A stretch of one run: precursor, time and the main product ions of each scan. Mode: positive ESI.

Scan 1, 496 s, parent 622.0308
| m/z | rel. int. |
|---|---|
| 622.0305 | 100 |
| 590.2640 | 4 |
| 540.0008 | 10 |
| 475.9923 | 6 |
| 461.2436 | 5 |
| 457.9923 | 6 |
| 455.9890 | 6 |
| 443.2458 | 12 |
| 433.3385 | 5 |
| 381.1902 | 5 |
| 341.3052 | 14 |
| 325.2330 | 5 |
| 323.2523 | 8 |
| 321.1483 | 5 |
| 305.9647 | 5 |
| 292.9301 | 6 |
| 290.9373 | 5 |
| 289.9528 | 6 |
| 279.0070 | 6 |
| 267.9359 | 6 |
| 266.9328 | 5 |
| 232.9197 | 4 |
| 185.0715 | 7 |
| 184.0730 | 100 |
| 140.0715 | 4 |
| 137.0643 | 5 |
| 125.0014 | 14 |
| 104.1087 | 7 |

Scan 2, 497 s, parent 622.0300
| m/z | rel. int. |
|---|---|
| 622.0323 | 100 |
| 620.3160 | 4 |
| 616.0314 | 5 |
| 559.4526 | 4 |
| 558.0082 | 9 |
| 546.3519 | 5 |
| 477.9969 | 4 |
| 476.0012 | 6 |
| 417.2523 | 4 |
| 393.9664 | 3 |
| 391.9724 | 4 |
| 351.1784 | 6 |
| 349.9802 | 4 |
| 329.2142 | 3 |
| 325.2376 | 7 |
| 309.9544 | 8 |
| 288.9252 | 7 |
| 285.9528 | 3 |
| 283.0152 | 3 |
| 267.9400 | 5 |
| 264.9300 | 3 |
| 245.9443 | 5 |
| 243.9394 | 5 |
| 206.9634 | 4 |
| 185.0836 | 8 |
| 184.0724 | 59 |
| 104.1081 | 7 |
| 86.1009 | 3 |

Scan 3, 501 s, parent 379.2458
| m/z | rel. int. |
|---|---|
| 379.2463 | 100 |
| 377.7118 | 6 |
| 377.2687 | 13 |
| 377.2149 | 10 |
| 373.2231 | 5 |
| 364.3354 | 6 |
| 361.2642 | 6 |
| 337.7950 | 5 |
| 336.1286 | 5 |
| 329.1245 | 7 |
| 321.2724 | 7 |
| 321.2177 | 5 |
| 307.0133 | 7 |
| 294.1872 | 6 |
| 269.1888 | 6 |
| 262.2473 | 5 |
| 244.1803 | 5 |
| 239.1874 | 7 |
| 236.1786 | 5 |
| 229.1922 | 5 |
| 215.1063 | 9 |
| 195.1265 | 11 |
| 192.1486 | 7 |
| 187.0522 | 5 |
| 184.0828 | 5 |
| 132.0885 | 6 |
| 123.0800 | 6 |
| 97.1035 | 7 |

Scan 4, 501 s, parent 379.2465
| m/z | rel. int. |
|---|---|
| 379.2465 | 100 |
| 377.2554 | 10 |
| 377.2044 | 10 |
| 377.1769 | 16 |
| 363.3124 | 10 |
| 349.2211 | 11 |
| 344.2682 | 10 |
| 341.1881 | 13 |
| 333.1965 | 9 |
| 325.2520 | 14 |
| 323.1486 | 11 |
| 319.2654 | 14 |
| 319.1991 | 9 |
| 307.1367 | 12 |
| 301.0810 | 10 |
| 279.1286 | 10 |
| 262.8906 | 10 |
| 257.0696 | 23 |
| 253.1942 | 9 |
| 240.1034 | 13 |
| 218.1644 | 10 |
| 203.1326 | 10 |
| 190.0887 | 12 |
| 175.0675 | 15 |
| 166.0650 | 8 |
| 129.0686 | 12 |
| 112.9905 | 13 |
| 85.0630 | 12 |

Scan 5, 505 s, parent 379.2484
| m/z | rel. int. |
|---|---|
| 379.2435 | 100 |
| 373.2515 | 8 |
| 363.3015 | 17 |
| 361.2682 | 12 |
| 359.2536 | 17 |
| 356.2147 | 12 |
| 343.2695 | 8 |
| 343.2217 | 12 |
| 341.2688 | 11 |
| 336.0937 | 10 |
| 331.2640 | 18 |
| 331.2308 | 9 |
| 323.1165 | 9 |
| 301.0596 | 9 |
| 256.0107 | 10 |
| 249.1496 | 8 |
| 229.1659 | 8 |
| 221.1589 | 9 |
| 213.9849 | 12 |
| 191.0485 | 16 |
| 189.1342 | 8 |
| 165.0903 | 14 |
| 161.1315 | 9 |
| 145.1054 | 10 |
| 133.0668 | 12 |
| 125.0227 | 8 |
| 124.9998 | 11 |
| 104.1116 | 9 |

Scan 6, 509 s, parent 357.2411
| m/z | rel. int. |
|---|---|
| 357.2439 | 100 |
| 355.2803 | 8 |
| 355.2263 | 13 |
| 353.1987 | 2 |
| 349.3103 | 4 |
| 339.2250 | 3 |
| 332.2230 | 3 |
| 329.1925 | 2 |
| 326.2358 | 2 |
| 325.1917 | 2 |
| 319.2830 | 3 |
| 319.2572 | 6 |
| 312.2289 | 3 |
| 255.0868 | 3 |
| 251.7848 | 4 |
| 242.8628 | 3 |
| 239.1446 | 3 |
| 229.1939 | 3 |
| 227.1299 | 3 |
| 198.9636 | 3 |
| 197.0495 | 3 |
| 184.0732 | 3 |
| 183.1148 | 3 |
| 159.0046 | 3 |
| 133.1036 | 2 |
| 129.0883 | 4 |
| 112.9430 | 4 |
| 85.0665 | 3 |

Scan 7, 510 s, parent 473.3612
| m/z | rel. int. |
|---|---|
| 473.3606 | 100 |
| 471.3773 | 22 |
| 471.3436 | 28 |
| 471.3096 | 14 |
| 467.2987 | 14 |
| 455.3706 | 21 |
| 438.3392 | 16 |
| 394.1873 | 17 |
| 385.2047 | 14 |
| 379.2708 | 13 |
| 357.2274 | 14 |
| 351.2471 | 16 |
| 315.2208 | 15 |
| 305.2586 | 17 |
| 301.1905 | 13 |
| 293.1631 | 13 |
| 283.0959 | 18 |
| 275.2042 | 13 |
| 265.2213 | 18 |
| 261.1452 | 19 |
| 232.2140 | 14 |
| 231.1569 | 15 |
| 184.0732 | 78 |
| 171.1143 | 14 |
| 162.1420 | 18 |
| 152.1211 | 18 |
| 140.0682 | 13 |
| 106.0694 | 19 |

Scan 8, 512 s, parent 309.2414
| m/z | rel. int. |
|---|---|
| 309.2422 | 100 |
| 307.2630 | 6 |
| 307.2076 | 8 |
| 307.1563 | 6 |
| 300.8643 | 8 |
| 271.0104 | 12 |
| 267.2667 | 5 |
| 263.9000 | 11 |
| 240.1017 | 5 |
| 237.1017 | 11 |
| 229.0794 | 10 |
| 221.8804 | 11 |
| 204.2129 | 13 |
| 190.8576 | 8 |
| 161.1325 | 7 |
| 155.0808 | 11 |
| 141.0890 | 12 |
| 134.9607 | 9 |
| 131.0894 | 6 |
| 129.0953 | 13 |
| 128.0614 | 8 |
| 111.0404 | 11 |
| 80.9490 | 7 |

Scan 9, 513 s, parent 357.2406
| m/z | rel. int. |
|---|---|
| 357.2399 | 100 |
| 355.2825 | 59 |
| 355.2200 | 14 |
| 355.1897 | 11 |
| 349.7466 | 24 |
| 339.2384 | 12 |
| 337.2803 | 16 |
| 323.2912 | 17 |
| 320.2645 | 18 |
| 319.2768 | 26 |
| 315.1796 | 16 |
| 312.2707 | 9 |
| 299.2585 | 10 |
| 271.1163 | 13 |
| 264.2653 | 14 |
| 264.0862 | 13 |
| 251.0557 | 11 |
| 238.2433 | 18 |
| 236.9691 | 16 |
| 184.0756 | 10 |
| 184.0089 | 16 |
| 183.1106 | 12 |
| 163.1467 | 20 |
| 155.0821 | 12 |
| 120.0648 | 80 |
| 110.1044 | 14 |
| 94.0743 | 13 |
| 81.0539 | 15 |

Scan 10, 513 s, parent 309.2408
| m/z | rel. int. |
|---|---|
| 309.2401 | 100 |
| 289.2501 | 4 |
| 277.2193 | 9 |
| 276.2805 | 5 |
| 267.2032 | 6 |
| 267.1788 | 4 |
| 261.9302 | 4 |
| 261.2704 | 5 |
| 256.1511 | 5 |
| 247.0486 | 4 |
| 244.9846 | 5 |
| 225.0096 | 4 |
| 217.0721 | 4 |
| 213.0301 | 2 |
| 212.9799 | 6 |
| 202.8382 | 4 |
| 198.9548 | 5 |
| 191.1523 | 6 |
| 172.8828 | 6 |
| 165.0653 | 4 |
| 137.0468 | 4 |
| 135.0838 | 6 |
| 117.9975 | 5 |
| 111.0463 | 7 |
| 105.0682 | 7 |
| 101.0967 | 6 |
| 97.1007 | 10 |
| 80.9463 | 4 |

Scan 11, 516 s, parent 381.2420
| m/z | rel. int. |
|---|---|
| 381.2433 | 100 |
| 379.2812 | 17 |
| 379.2513 | 9 |
| 379.1726 | 7 |
| 361.2773 | 13 |
| 361.2252 | 7 |
| 354.8728 | 9 |
| 345.2871 | 13 |
| 343.2706 | 12 |
| 343.2180 | 9 |
| 341.1108 | 9 |
| 321.2443 | 15 |
| 301.2045 | 7 |
| 301.0932 | 8 |
| 290.6800 | 7 |
| 288.9951 | 7 |
| 277.2121 | 14 |
| 277.1525 | 8 |
| 260.8144 | 7 |
| 195.0800 | 9 |
| 189.0907 | 7 |
| 185.1316 | 7 |
| 184.0750 | 15 |
| 167.0702 | 8 |
| 131.0862 | 12 |
| 125.0017 | 9 |
| 121.0666 | 16 |
| 82.9453 | 10 |

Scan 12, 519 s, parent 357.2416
| m/z | rel. int. |
|---|---|
| 357.2415 | 100 |
| 355.2834 | 12 |
| 347.7520 | 2 |
| 339.2899 | 5 |
| 333.0205 | 3 |
| 332.3054 | 3 |
| 319.2625 | 3 |
| 319.1763 | 2 |
| 317.2509 | 2 |
| 313.1659 | 2 |
| 312.7724 | 2 |
| 308.9842 | 2 |
| 288.9265 | 1 |
| 283.1752 | 3 |
| 278.2862 | 2 |
| 264.8816 | 4 |
| 243.0554 | 2 |
| 239.1022 | 2 |
| 236.2271 | 2 |
| 184.0760 | 9 |
| 181.0256 | 2 |
| 168.1152 | 3 |
| 163.1416 | 2 |
| 135.0819 | 3 |
| 107.0735 | 3 |
| 96.9489 | 3 |
| 95.0855 | 3 |
| 86.0949 | 3 |

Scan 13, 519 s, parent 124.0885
| m/z | rel. int. |
|---|---|
| 124.0886 | 100 |
| 116.9784 | 6 |
| 90.9474 | 5 |

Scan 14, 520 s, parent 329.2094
| m/z | rel. int. |
|---|---|
| 329.2110 | 100 |
| 327.2758 | 28 |
| 327.2282 | 11 |
| 327.1758 | 9 |
| 327.1141 | 3 |
| 309.2735 | 7 |
| 309.1773 | 5 |
| 299.2003 | 12 |
| 296.6872 | 8 |
| 289.2086 | 9 |
| 281.9130 | 9 |
| 279.2288 | 9 |
| 258.8577 | 6 |
| 251.2315 | 7 |
| 230.7482 | 11 |
| 207.0650 | 9 |
| 195.1147 | 4 |
| 180.9571 | 5 |
| 158.9799 | 9 |
| 137.0116 | 8 |
| 134.0692 | 5 |
| 95.0251 | 15 |

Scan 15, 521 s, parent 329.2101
| m/z | rel. int. |
|---|---|
| 329.2114 | 100 |
| 327.2706 | 7 |
| 293.2505 | 11 |
| 291.0778 | 11 |
| 286.9957 | 7 |
| 284.2016 | 6 |
| 283.0980 | 14 |
| 251.1994 | 9 |
| 223.1168 | 11 |
| 223.0948 | 7 |
| 220.9814 | 8 |
| 205.1685 | 16 |
| 184.0723 | 10 |
| 182.0991 | 13 |
| 181.0892 | 10 |
| 155.1111 | 8 |
| 150.0527 | 5 |
| 137.1220 | 9 |
| 117.0038 | 6 |
| 116.9220 | 15 |
| 114.9703 | 10 |
| 109.1043 | 11 |
| 95.0119 | 5 |
| 80.0246 | 17 |
| 79.0536 | 11 |
| 77.0057 | 15 |

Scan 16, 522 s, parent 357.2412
| m/z | rel. int. |
|---|---|
| 357.2410 | 100 |
| 355.2808 | 17 |
| 355.1580 | 3 |
| 351.2999 | 3 |
| 347.1936 | 3 |
| 341.1831 | 3 |
| 332.3126 | 3 |
| 323.2413 | 4 |
| 317.2504 | 4 |
| 309.8227 | 3 |
| 306.9586 | 3 |
| 300.7467 | 3 |
| 295.2280 | 5 |
| 294.2576 | 4 |
| 291.0081 | 3 |
| 284.0400 | 4 |
| 269.1554 | 3 |
| 243.2103 | 2 |
| 232.1266 | 4 |
| 191.1455 | 3 |
| 179.1221 | 4 |
| 173.1344 | 2 |
| 163.1147 | 4 |
| 157.1007 | 2 |
| 145.1048 | 4 |
| 137.1339 | 4 |
| 124.9940 | 4 |
| 102.0600 | 4 |

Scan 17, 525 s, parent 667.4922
| m/z | rel. int. |
|---|---|
| 359.2464 | 6 |
| 358.2440 | 18 |
| 357.2414 | 100 |
| 334.2386 | 6 |
| 333.2427 | 23 |
| 184.0755 | 5 |

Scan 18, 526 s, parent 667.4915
| m/z | rel. int. |
|---|---|
| 653.8442 | 4 |
| 489.3488 | 3 |
| 376.3141 | 3 |
| 358.2481 | 24 |
| 358.1880 | 4 |
| 357.2418 | 100 |
| 334.2473 | 4 |
| 333.2397 | 8 |
| 317.1774 | 3 |
| 305.2702 | 3 |
| 286.9358 | 3 |
| 185.0791 | 3 |
| 184.0728 | 21 |
| 180.0791 | 3 |

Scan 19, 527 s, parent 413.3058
| m/z | rel. int. |
|---|---|
| 413.3054 | 100 |
| 410.9381 | 5 |
| 410.7993 | 5 |
| 406.3585 | 6 |
| 396.2971 | 5 |
| 395.2917 | 13 |
| 392.2085 | 6 |
| 371.7556 | 10 |
| 371.2850 | 7 |
| 355.2096 | 7 |
| 311.1944 | 5 |
| 278.2205 | 8 |
| 277.2080 | 15 |
| 261.1664 | 6 |
| 227.2202 | 5 |
| 199.0161 | 8 |
| 184.0764 | 11 |
| 173.1337 | 7 |
| 161.0959 | 8 |
| 149.0974 | 10 |
| 143.0291 | 5 |
| 135.1118 | 5 |
| 133.1031 | 6 |
| 133.0349 | 5 |
| 125.1311 | 6 |
| 109.1030 | 4 |
| 105.0686 | 5 |
| 86.0969 | 5 |

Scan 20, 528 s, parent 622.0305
| m/z | rel. int. |
|---|---|
| 622.0316 | 100 |
| 619.4435 | 13 |
| 594.4060 | 4 |
| 559.0191 | 3 |
| 558.0130 | 5 |
| 540.0073 | 8 |
| 506.3761 | 3 |
| 477.9886 | 3 |
| 475.9868 | 5 |
| 457.9740 | 4 |
| 437.7686 | 4 |
| 435.8164 | 3 |
| 393.9723 | 7 |
| 390.2814 | 4 |
| 348.1282 | 4 |
| 336.9514 | 4 |
| 309.9522 | 4 |
| 290.0037 | 4 |
| 289.9495 | 7 |
| 270.9156 | 3 |
| 229.9250 | 6 |
| 225.9305 | 3 |
| 204.9811 | 3 |
| 193.0533 | 4 |
| 184.0735 | 18 |
| 141.0100 | 3 |
| 124.9997 | 3 |
| 82.9462 | 3 |

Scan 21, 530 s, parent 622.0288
| m/z | rel. int. |
|---|---|
| 622.0306 | 100 |
| 620.4184 | 7 |
| 619.4436 | 11 |
| 583.3990 | 4 |
| 540.9998 | 2 |
| 540.0128 | 4 |
| 523.4125 | 3 |
| 520.1903 | 3 |
| 481.7700 | 3 |
| 448.7667 | 2 |
| 415.9662 | 3 |
| 407.3098 | 3 |
| 351.9488 | 4 |
| 333.9529 | 3 |
| 331.9498 | 4 |
| 290.9294 | 4 |
| 251.2061 | 3 |
| 243.8421 | 3 |
| 227.9370 | 3 |
| 215.0316 | 2 |
| 209.8019 | 3 |
| 186.9631 | 3 |
| 185.0829 | 3 |
| 184.0731 | 9 |
| 168.8539 | 3 |
| 164.0786 | 3 |
| 139.1120 | 2 |
| 125.9967 | 2 |

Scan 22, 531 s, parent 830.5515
| m/z | rel. int. |
|---|---|
| 828.5421 | 18 |
| 812.5512 | 5 |
| 805.6347 | 4 |
| 648.4853 | 5 |
| 647.4857 | 10 |
| 597.7343 | 3 |
| 585.2734 | 3 |
| 518.2184 | 3 |
| 357.2464 | 4 |
| 219.0985 | 3 |
| 185.0765 | 5 |
| 184.0744 | 100 |
| 86.0961 | 4 |
| 79.0565 | 4 |

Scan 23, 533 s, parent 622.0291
| m/z | rel. int. |
|---|---|
| 622.0290 | 100 |
| 620.3880 | 6 |
| 601.3297 | 5 |
| 583.4037 | 7 |
| 558.0280 | 8 |
| 556.8158 | 4 |
| 540.0040 | 16 |
| 508.2344 | 4 |
| 502.3105 | 5 |
| 477.9831 | 5 |
| 455.9749 | 5 |
| 445.7229 | 7 |
| 418.3779 | 6 |
| 330.2299 | 5 |
| 329.9563 | 7 |
| 311.9475 | 7 |
| 291.1615 | 6 |
| 248.9805 | 10 |
| 248.9167 | 9 |
| 245.9407 | 7 |
| 243.9422 | 5 |
| 231.9142 | 5 |
| 229.9239 | 11 |
| 225.0414 | 5 |
| 212.9192 | 5 |
| 205.0269 | 5 |
| 176.0708 | 5 |
| 144.0957 | 5 |

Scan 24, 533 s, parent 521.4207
| m/z | rel. int. |
|---|---|
| 521.4196 | 100 |
| 519.3730 | 19 |
| 518.3475 | 13 |
| 506.3718 | 14 |
| 503.3998 | 13 |
| 485.3623 | 19 |
| 409.1775 | 18 |
| 385.3083 | 14 |
| 382.2462 | 12 |
| 373.2777 | 32 |
| 357.2276 | 12 |
| 347.2972 | 43 |
| 329.1389 | 17 |
| 279.2360 | 18 |
| 242.2012 | 12 |
| 225.1816 | 15 |
| 224.1414 | 13 |
| 223.2123 | 16 |
| 191.0936 | 16 |
| 188.0915 | 12 |
| 185.0808 | 13 |
| 184.0734 | 64 |
| 149.1352 | 13 |
| 149.0980 | 19 |
| 104.1073 | 75 |
| 98.9858 | 14 |
| 95.0845 | 14 |
| 81.0692 | 27 |

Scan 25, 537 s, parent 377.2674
| m/z | rel. int. |
|---|---|
| 377.2673 | 77 |
| 375.2858 | 100 |
| 375.2393 | 41 |
| 343.2808 | 52 |
| 341.1788 | 69 |
| 313.3464 | 42 |
| 286.2253 | 46 |
| 277.1735 | 49 |
| 267.2130 | 70 |
| 263.1088 | 40 |
| 260.1750 | 54 |
| 241.2107 | 48 |
| 239.1872 | 52 |
| 213.1808 | 40 |
| 207.1172 | 47 |
| 202.1028 | 64 |
| 189.0075 | 54 |
| 187.1535 | 43 |
| 184.0740 | 57 |
| 171.1149 | 40 |
| 159.1189 | 58 |
| 158.1030 | 47 |
| 154.0782 | 57 |
| 150.1108 | 42 |
| 146.0439 | 51 |
| 139.0380 | 39 |
| 133.1026 | 66 |
| 117.0677 | 51 |

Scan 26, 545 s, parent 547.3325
| m/z | rel. int. |
|---|---|
| 509.2791 | 23 |
| 489.3066 | 9 |
| 488.3005 | 47 |
| 487.2983 | 100 |
| 432.2369 | 12 |
| 431.2365 | 33 |
| 376.1770 | 37 |
| 375.1739 | 94 |
| 320.1164 | 3 |
| 319.1085 | 48 |
| 264.0493 | 7 |
| 263.0480 | 45 |

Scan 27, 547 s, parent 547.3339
| m/z | rel. int. |
|---|---|
| 510.2863 | 6 |
| 509.2746 | 6 |
| 488.3025 | 21 |
| 487.2971 | 77 |
| 433.2426 | 3 |
| 432.2378 | 10 |
| 431.2365 | 23 |
| 377.1732 | 5 |
| 376.1767 | 22 |
| 375.1742 | 100 |
| 320.1133 | 5 |
| 319.1097 | 43 |
| 264.0517 | 3 |
| 263.0472 | 52 |
| 184.0770 | 9 |

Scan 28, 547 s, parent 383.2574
| m/z | rel. int. |
|---|---|
| 383.2596 | 100 |
| 381.3339 | 8 |
| 381.2504 | 2 |
| 381.1962 | 3 |
| 343.2659 | 4 |
| 319.2049 | 3 |
| 315.1804 | 2 |
| 309.2242 | 2 |
| 307.2250 | 2 |
| 303.1890 | 2 |
| 296.1359 | 3 |
| 283.0344 | 2 |
| 270.0826 | 2 |
| 253.1921 | 2 |
| 253.1026 | 3 |
| 237.1665 | 2 |
| 221.0820 | 3 |
| 205.1960 | 2 |
| 187.1421 | 2 |
| 185.0810 | 2 |
| 185.0101 | 2 |
| 184.0523 | 2 |
| 177.1357 | 2 |
| 169.1040 | 2 |
| 145.1028 | 7 |
| 134.1044 | 2 |
| 119.0854 | 4 |
| 93.0697 | 2 |

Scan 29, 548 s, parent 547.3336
| m/z | rel. int. |
|---|---|
| 545.3840 | 4 |
| 509.2799 | 15 |
| 489.3051 | 8 |
| 488.3040 | 45 |
| 487.3003 | 93 |
| 432.2433 | 12 |
| 431.2365 | 38 |
| 377.1800 | 4 |
| 376.1769 | 17 |
| 375.1730 | 100 |
| 320.1180 | 3 |
| 319.1093 | 53 |
| 264.0529 | 9 |
| 263.0483 | 51 |
| 184.0743 | 16 |
| 104.1066 | 6 |
| 86.0972 | 4 |

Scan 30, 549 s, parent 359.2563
| m/z | rel. int. |
|---|---|
| 359.2575 | 100 |
| 357.2981 | 3 |
| 357.2304 | 11 |
| 357.1832 | 4 |
| 348.9743 | 5 |
| 348.2028 | 5 |
| 338.2218 | 4 |
| 333.1213 | 3 |
| 327.7479 | 5 |
| 315.3001 | 3 |
| 305.1711 | 4 |
| 305.1013 | 3 |
| 278.2954 | 3 |
| 273.1198 | 4 |
| 260.2073 | 3 |
| 241.1859 | 3 |
| 230.9669 | 3 |
| 215.1017 | 3 |
| 207.0275 | 3 |
| 194.9047 | 3 |
| 184.0714 | 7 |
| 178.9773 | 4 |
| 173.1335 | 3 |
| 135.0812 | 4 |
| 130.9983 | 3 |
| 109.0999 | 3 |
| 101.0632 | 3 |
| 95.0165 | 4 |

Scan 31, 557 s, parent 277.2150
| m/z | rel. int. |
|---|---|
| 277.2189 | 100 |
| 275.2715 | 12 |
| 273.1373 | 7 |
| 261.2164 | 7 |
| 199.0832 | 4 |
| 195.1362 | 8 |
| 136.0851 | 9 |
| 105.0704 | 9 |
| 97.1030 | 7 |
| 97.0660 | 6 |

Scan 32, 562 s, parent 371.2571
| m/z | rel. int. |
|---|---|
| 371.2571 | 100 |
| 369.3218 | 3 |
| 369.2679 | 9 |
| 369.1780 | 8 |
| 362.9509 | 3 |
| 357.7338 | 5 |
| 357.2491 | 3 |
| 355.2266 | 4 |
| 350.7641 | 8 |
| 350.2571 | 27 |
| 342.2757 | 6 |
| 337.2046 | 4 |
| 333.2455 | 4 |
| 331.3023 | 5 |
| 313.2867 | 4 |
| 313.2107 | 7 |
| 311.1974 | 4 |
| 295.1865 | 4 |
| 277.0752 | 3 |
| 258.8657 | 5 |
| 227.2222 | 6 |
| 215.1491 | 3 |
| 171.1168 | 3 |
| 166.9525 | 4 |
| 145.1036 | 4 |
| 140.9985 | 4 |
| 118.9180 | 3 |
| 75.0286 | 5 |

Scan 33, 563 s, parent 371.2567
| m/z | rel. int. |
|---|---|
| 371.2570 | 100 |
| 369.1505 | 3 |
| 359.7701 | 3 |
| 359.2784 | 4 |
| 350.7577 | 15 |
| 350.2569 | 27 |
| 332.3191 | 5 |
| 331.3057 | 7 |
| 313.2000 | 3 |
| 311.2992 | 3 |
| 309.1313 | 3 |
| 295.1745 | 3 |
| 268.1205 | 3 |
| 252.9606 | 3 |
| 232.2195 | 3 |
| 231.1415 | 8 |
| 219.1161 | 3 |
| 199.0294 | 3 |
| 193.1620 | 3 |
| 187.1145 | 3 |
| 173.1208 | 3 |
| 169.1044 | 4 |
| 167.0221 | 5 |
| 162.1254 | 3 |
| 135.1144 | 3 |
| 131.0044 | 4 |
| 125.0907 | 4 |
| 113.0754 | 3 |

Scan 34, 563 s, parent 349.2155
| m/z | rel. int. |
|---|---|
| 349.2165 | 100 |
| 347.2554 | 11 |
| 332.2108 | 10 |
| 331.2898 | 19 |
| 331.2137 | 59 |
| 313.2726 | 46 |
| 313.2083 | 10 |
| 304.1788 | 10 |
| 295.2039 | 12 |
| 264.2643 | 33 |
| 257.1111 | 14 |
| 235.1324 | 10 |
| 223.0549 | 21 |
| 211.1450 | 10 |
| 200.2044 | 12 |
| 189.0965 | 13 |
| 184.0786 | 24 |
| 153.9995 | 13 |
| 147.1219 | 12 |
| 131.0042 | 16 |
| 124.1231 | 12 |
| 124.0489 | 11 |
| 123.0360 | 11 |
| 112.0290 | 11 |
| 107.0475 | 11 |
| 104.1084 | 10 |
| 95.0148 | 13 |
| 85.1030 | 13 |

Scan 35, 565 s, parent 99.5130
| m/z | rel. int. |
|---|---|
| 97.9991 | 34 |
| 97.0108 | 100 |
| 89.0029 | 12 |
| 88.0048 | 27 |
| 85.0220 | 7 |

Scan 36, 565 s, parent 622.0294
| m/z | rel. int. |
|---|---|
| 622.0281 | 100 |
| 619.4438 | 7 |
| 595.4161 | 5 |
| 558.0214 | 15 |
| 540.0155 | 6 |
| 478.0022 | 4 |
| 411.9815 | 4 |
| 393.9706 | 8 |
| 368.2057 | 6 |
| 367.2044 | 4 |
| 336.2127 | 5 |
| 331.9558 | 10 |
| 315.0418 | 4 |
| 311.9470 | 4 |
| 311.2108 | 4 |
| 298.1062 | 4 |
| 277.1435 | 4 |
| 259.1147 | 4 |
| 248.9857 | 6 |
| 243.9431 | 5 |
| 228.9127 | 4 |
| 227.9261 | 4 |
| 185.0775 | 7 |
| 184.0751 | 8 |
| 170.9693 | 4 |
| 150.0893 | 4 |
| 127.9940 | 4 |
| 121.0648 | 4 |

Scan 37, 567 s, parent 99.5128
| m/z | rel. int. |
|---|---|
| 98.0037 | 23 |
| 97.0296 | 16 |
| 97.0089 | 100 |
| 89.0035 | 39 |
| 88.0048 | 53 |
| 78.9992 | 16 |

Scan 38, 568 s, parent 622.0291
| m/z | rel. int. |
|---|---|
| 622.0303 | 100 |
| 620.4337 | 4 |
| 558.0143 | 6 |
| 551.3558 | 3 |
| 540.0078 | 11 |
| 521.2922 | 3 |
| 467.3541 | 3 |
| 463.1787 | 3 |
| 457.9955 | 3 |
| 428.7321 | 3 |
| 409.1301 | 3 |
| 399.7478 | 3 |
| 393.9708 | 8 |
| 385.9923 | 3 |
| 383.2670 | 4 |
| 329.9586 | 5 |
| 292.9199 | 3 |
| 291.9396 | 4 |
| 290.0044 | 3 |
| 268.9870 | 5 |
| 248.9221 | 3 |
| 238.9751 | 3 |
| 228.9139 | 4 |
| 189.0111 | 3 |
| 187.0052 | 3 |
| 184.0746 | 20 |
| 144.0029 | 3 |
| 104.1095 | 4 |

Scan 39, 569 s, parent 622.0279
| m/z | rel. int. |
|---|---|
| 622.0323 | 100 |
| 619.4490 | 9 |
| 618.4370 | 8 |
| 605.4468 | 6 |
| 539.9994 | 6 |
| 511.2994 | 6 |
| 465.7742 | 7 |
| 433.9825 | 5 |
| 417.3442 | 6 |
| 415.9835 | 6 |
| 403.3205 | 6 |
| 393.9690 | 8 |
| 384.2271 | 5 |
| 371.7647 | 5 |
| 365.9848 | 6 |
| 349.9629 | 11 |
| 315.2766 | 5 |
| 289.9516 | 7 |
| 253.1396 | 5 |
| 252.9362 | 6 |
| 250.0856 | 5 |
| 209.0522 | 6 |
| 184.0762 | 17 |
| 182.9841 | 5 |
| 135.0029 | 5 |
| 133.0997 | 10 |
| 120.0906 | 8 |
| 86.0988 | 6 |

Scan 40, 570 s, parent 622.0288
| m/z | rel. int. |
|---|---|
| 622.0296 | 100 |
| 619.4678 | 4 |
| 618.4310 | 5 |
| 601.4024 | 4 |
| 558.0118 | 7 |
| 540.0106 | 8 |
| 494.0182 | 4 |
| 491.3518 | 4 |
| 477.9866 | 4 |
| 449.7178 | 4 |
| 449.2680 | 4 |
| 426.3436 | 4 |
| 384.2575 | 4 |
| 375.3268 | 4 |
| 353.2784 | 4 |
| 331.9546 | 4 |
| 289.9482 | 7 |
| 281.1038 | 5 |
| 269.9417 | 4 |
| 246.9201 | 10 |
| 228.9169 | 6 |
| 227.9252 | 12 |
| 212.9178 | 9 |
| 188.9584 | 6 |
| 184.0761 | 24 |
| 158.0648 | 4 |
| 146.1083 | 5 |
| 125.9921 | 4 |

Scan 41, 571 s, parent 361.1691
| m/z | rel. int. |
|---|---|
| 361.1639 | 100 |
| 359.1725 | 15 |
| 289.0993 | 21 |
| 287.2364 | 26 |
| 267.0591 | 21 |
| 263.0565 | 44 |
| 252.0651 | 22 |
| 251.0426 | 17 |
| 250.0438 | 24 |
| 249.0389 | 20 |
| 236.1058 | 19 |
| 229.0447 | 25 |
| 223.0247 | 26 |
| 213.0267 | 19 |
| 211.0244 | 18 |
| 205.0515 | 21 |
| 195.0315 | 23 |
| 189.0148 | 23 |
| 186.0164 | 19 |
| 185.0103 | 15 |
| 177.0227 | 25 |
| 174.9952 | 25 |
| 167.0040 | 24 |
| 165.0218 | 14 |
| 156.9589 | 22 |
| 147.1202 | 18 |
| 140.9835 | 38 |
| 99.0393 | 14 |

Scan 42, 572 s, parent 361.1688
| m/z | rel. int. |
|---|---|
| 361.1665 | 100 |
| 359.1592 | 17 |
| 287.2356 | 14 |
| 265.0727 | 15 |
| 260.1013 | 11 |
| 251.0606 | 20 |
| 250.0315 | 12 |
| 243.0343 | 13 |
| 239.0525 | 14 |
| 229.0425 | 20 |
| 225.0380 | 13 |
| 217.0555 | 11 |
| 216.0075 | 14 |
| 213.0254 | 14 |
| 211.0316 | 28 |
| 207.0702 | 16 |
| 204.9812 | 11 |
| 199.0259 | 15 |
| 198.0241 | 11 |
| 191.0025 | 17 |
| 185.0132 | 19 |
| 181.0142 | 12 |
| 176.9963 | 14 |
| 172.9953 | 14 |
| 169.0088 | 11 |
| 156.9866 | 16 |
| 130.9993 | 14 |
| 122.9731 | 19 |

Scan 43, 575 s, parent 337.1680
| m/z | rel. int. |
|---|---|
| 337.1685 | 100 |
| 335.1589 | 10 |
| 303.2360 | 7 |
| 239.0585 | 8 |
| 227.0352 | 5 |
| 213.0433 | 8 |
| 211.0267 | 6 |
| 204.0263 | 5 |
| 199.0230 | 11 |
| 191.1451 | 12 |
| 191.0022 | 9 |
| 189.0070 | 21 |
| 187.0070 | 7 |
| 186.9868 | 7 |
| 185.0097 | 8 |
| 183.0365 | 6 |
| 181.0284 | 6 |
| 177.0217 | 6 |
| 174.9906 | 21 |
| 171.0109 | 6 |
| 169.0127 | 6 |
| 167.0123 | 7 |
| 165.0204 | 14 |
| 156.9810 | 5 |
| 154.9671 | 5 |
| 140.9842 | 9 |
| 139.0037 | 6 |
| 122.9748 | 7 |

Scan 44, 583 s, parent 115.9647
| m/z | rel. int. |
|---|---|
| 115.9646 | 100 |
| 92.9512 | 15 |

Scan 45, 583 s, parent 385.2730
| m/z | rel. int. |
|---|---|
| 385.2743 | 100 |
| 383.1962 | 7 |
| 378.2389 | 7 |
| 363.9411 | 6 |
| 328.7722 | 6 |
| 319.1910 | 7 |
| 304.1679 | 6 |
| 297.2826 | 7 |
| 278.0809 | 8 |
| 271.1562 | 10 |
| 267.0878 | 7 |
| 251.0630 | 9 |
| 231.0318 | 8 |
| 231.0064 | 7 |
| 224.0293 | 6 |
| 217.0390 | 13 |
| 217.0100 | 9 |
| 204.9853 | 7 |
| 199.0655 | 6 |
| 189.0100 | 7 |
| 168.9922 | 6 |
| 166.9869 | 8 |
| 143.0103 | 17 |
| 140.9895 | 9 |
| 135.0078 | 7 |
| 122.9819 | 7 |
| 97.0667 | 7 |
| 81.0677 | 9 |

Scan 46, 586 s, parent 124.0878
| m/z | rel. int. |
|---|---|
| 124.0884 | 100 |
| 115.9615 | 4 |

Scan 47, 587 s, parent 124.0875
| m/z | rel. int. |
|---|---|
| 124.0876 | 100 |
| 115.9657 | 4 |

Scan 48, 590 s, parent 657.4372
| m/z | rel. int. |
|---|---|
| 547.3173 | 8 |
| 546.3143 | 14 |
| 545.3134 | 41 |
| 528.3010 | 12 |
| 527.3059 | 24 |
| 490.2499 | 20 |
| 489.2485 | 47 |
| 472.2413 | 5 |
| 471.2342 | 14 |
| 434.1977 | 4 |
| 433.1889 | 29 |
| 415.1728 | 16 |
| 324.1922 | 20 |
| 323.1870 | 81 |
| 268.1260 | 6 |
| 267.1236 | 60 |
| 261.1788 | 5 |
| 260.1766 | 10 |
| 259.1709 | 100 |
| 219.1736 | 19 |
| 203.1055 | 11 |
| 185.0781 | 5 |
| 184.0740 | 40 |
| 164.1143 | 6 |
| 163.1125 | 50 |
| 161.0815 | 4 |
| 149.0598 | 9 |
| 107.0503 | 8 |

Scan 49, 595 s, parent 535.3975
| m/z | rel. int. |
|---|---|
| 535.3952 | 100 |
| 533.3857 | 14 |
| 533.1981 | 10 |
| 521.4224 | 13 |
| 519.4052 | 6 |
| 503.4083 | 5 |
| 446.2250 | 5 |
| 403.7845 | 4 |
| 401.3110 | 4 |
| 390.2782 | 4 |
| 359.1349 | 4 |
| 341.2554 | 6 |
| 340.2569 | 13 |
| 339.2510 | 65 |
| 337.2310 | 5 |
| 325.1604 | 5 |
| 293.2153 | 5 |
| 283.1952 | 5 |
| 277.2169 | 5 |
| 221.1653 | 4 |
| 208.9816 | 4 |
| 183.0432 | 5 |
| 182.0998 | 4 |
| 177.0088 | 4 |
| 161.1307 | 4 |
| 155.1066 | 4 |
| 133.0648 | 4 |
| 123.1172 | 5 |

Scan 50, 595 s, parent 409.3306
| m/z | rel. int. |
|---|---|
| 409.3300 | 100 |
| 407.7692 | 4 |
| 407.3164 | 5 |
| 403.2808 | 3 |
| 398.3494 | 4 |
| 391.2003 | 3 |
| 389.3407 | 4 |
| 373.3063 | 2 |
| 369.2451 | 3 |
| 362.7483 | 2 |
| 356.2147 | 3 |
| 355.2125 | 2 |
| 313.2426 | 2 |
| 294.9998 | 2 |
| 277.1372 | 2 |
| 266.0558 | 3 |
| 264.2740 | 4 |
| 194.0020 | 2 |
| 186.9450 | 3 |
| 185.0739 | 2 |
| 184.0754 | 34 |
| 179.0735 | 3 |
| 177.9193 | 3 |
| 165.0219 | 3 |
| 147.0975 | 3 |
| 112.9807 | 3 |
| 96.0839 | 3 |
| 86.0952 | 5 |

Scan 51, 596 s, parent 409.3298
| m/z | rel. int. |
|---|---|
| 409.3294 | 100 |
| 407.3736 | 3 |
| 407.2874 | 2 |
| 407.1828 | 3 |
| 406.9880 | 2 |
| 391.3294 | 3 |
| 356.2969 | 4 |
| 335.1585 | 2 |
| 329.3244 | 2 |
| 319.1572 | 2 |
| 293.2564 | 2 |
| 289.1569 | 2 |
| 286.2067 | 2 |
| 267.2811 | 2 |
| 264.2674 | 12 |
| 239.2435 | 2 |
| 207.1220 | 3 |
| 199.0948 | 2 |
| 189.1099 | 2 |
| 184.9920 | 2 |
| 184.0747 | 11 |
| 163.0152 | 2 |
| 147.0881 | 2 |
| 137.0032 | 2 |
| 129.0689 | 2 |
| 127.1124 | 2 |
| 121.0973 | 2 |
| 82.0665 | 4 |

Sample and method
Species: Homo sapiens
MS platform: maXis 4G
Preparation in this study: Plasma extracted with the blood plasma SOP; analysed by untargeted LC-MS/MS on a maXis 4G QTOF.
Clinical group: healthy
Material: blood plasma
Title: Nobel twin study blood plasma
